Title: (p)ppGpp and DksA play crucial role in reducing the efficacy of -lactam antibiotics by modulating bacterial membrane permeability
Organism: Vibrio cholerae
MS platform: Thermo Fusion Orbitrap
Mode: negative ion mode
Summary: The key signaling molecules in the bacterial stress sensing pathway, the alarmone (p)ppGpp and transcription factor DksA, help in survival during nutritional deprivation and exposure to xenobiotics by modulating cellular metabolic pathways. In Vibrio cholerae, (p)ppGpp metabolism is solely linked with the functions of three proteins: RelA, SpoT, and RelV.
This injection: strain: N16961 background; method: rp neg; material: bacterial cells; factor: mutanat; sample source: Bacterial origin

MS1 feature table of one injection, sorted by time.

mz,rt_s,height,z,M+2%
255.922,203,5.9e3,-,-
160.844,203,4.9e3,-,-
247.885,203,4.1e3,-,-
221.843,205,3.5e4,-,-
213.038,205,2.3e4,-,-
146.923,205,2.1e4,-,-
90.993,205,1.6e4,-,-
375.878,205,1.4e4,-,-
127.040,205,1.2e4,-,-
289.973,205,8.1e3,-,-
126.881,205,7.7e3,-,-
392.868,205,6.9e3,-,-
160.893,205,4.7e3,-,-
234.856,205,4.2e3,-,-
388.874,205,3.8e3,-,-
117.929,207,3.5e4,-,-
195.811,207,3.0e4,-,-
257.078,207,2.8e4,-,-
258.916,207,2.2e4,-,-
199.805,207,2.1e4,-,-
238.932,207,1.2e4,-,-
163.847,207,8.5e3,-,-
396.891,207,6.3e3,-,-
181.917,207,4.6e3,-,-
311.852,207,3.6e3,-,-
604.070,207,3.1e3,-,-
342.825,207,3.0e3,-,-
196.944,208,6.1e3,-,-
224.827,208,6.0e3,-,-
327.921,208,5.5e3,-,-
155.071,208,4.3e3,-,-
330.899,208,4.2e3,-,-
463.897,208,3.7e3,-,-
132.030,208,2.8e3,-,-
136.863,210,1.0e4,-,-
148.950,210,5.8e3,-,-
323.910,210,5.0e3,-,-
222.830,210,4.6e3,-,-
507.876,210,4.1e3,-,-
357.873,210,3.8e3,-,-
228.963,210,3.3e3,-,-
156.895,210,3.2e3,-,-
332.922,210,2.6e3,-,-
326.904,212,1.4e4,-,-
153.900,212,5.0e3,-,-
125.024,212,4.4e3,-,-
176.960,212,3.8e3,-,-
159.894,212,3.5e3,-,-
186.934,212,2.8e3,-,-
367.062,214,3.6e4,-,-
418.059,214,1.8e4,-,-
340.043,214,1.3e4,-,-
258.146,214,1.2e4,-,-
318.061,214,1.1e4,-,-
283.082,214,7.9e3,-,-
448.989,214,6.1e3,-,-
664.269,214,5.2e3,-,-
680.101,214,4.0e3,-,-
304.914,214,3.8e3,-,-
377.844,214,3.3e3,-,-
617.222,214,3.2e3,-,-
304.869,214,2.7e3,-,-
82.972,215,3.6e4,-,-
652.082,215,8.1e3,-,-
411.881,215,5.9e3,-,-
361.872,215,5.1e3,-,-
244.986,215,4.0e3,-,-
248.887,215,3.9e3,-,-
227.067,217,3.7e4,-,-
116.035,217,3.2e4,-,-
290.063,217,2.9e4,-,-
265.951,217,1.3e4,-,-
700.078,217,6.4e3,-,-
370.886,217,4.9e3,-,-
433.837,217,4.5e3,-,-
514.894,217,4.5e3,-,-
462.879,217,4.2e3,-,-
771.115,217,3.8e3,-,-
92.010,217,3.4e3,-,-
136.040,217,2.3e3,-,-
117.019,219,3.6e4,-,-
91.014,219,1.5e4,-,-
269.845,219,6.6e3,-,-
179.035,219,6.2e3,-,-
365.889,219,5.2e3,-,-
231.944,219,5.2e3,-,-
208.937,219,5.1e3,-,-
219.931,219,5.0e3,-,-
199.098,219,4.5e3,-,-
153.868,219,3.9e3,-,-
257.955,219,3.5e3,-,-
364.055,219,3.2e3,-,-
687.108,219,3.1e3,-,-
316.948,221,2.2e4,-,-
679.099,221,1.4e4,-,-
298.070,221,1.2e4,-,-
443.866,221,9.9e3,-,-
185.866,221,8.3e3,-,-
343.894,221,6.7e3,-,-
403.879,221,5.9e3,-,-
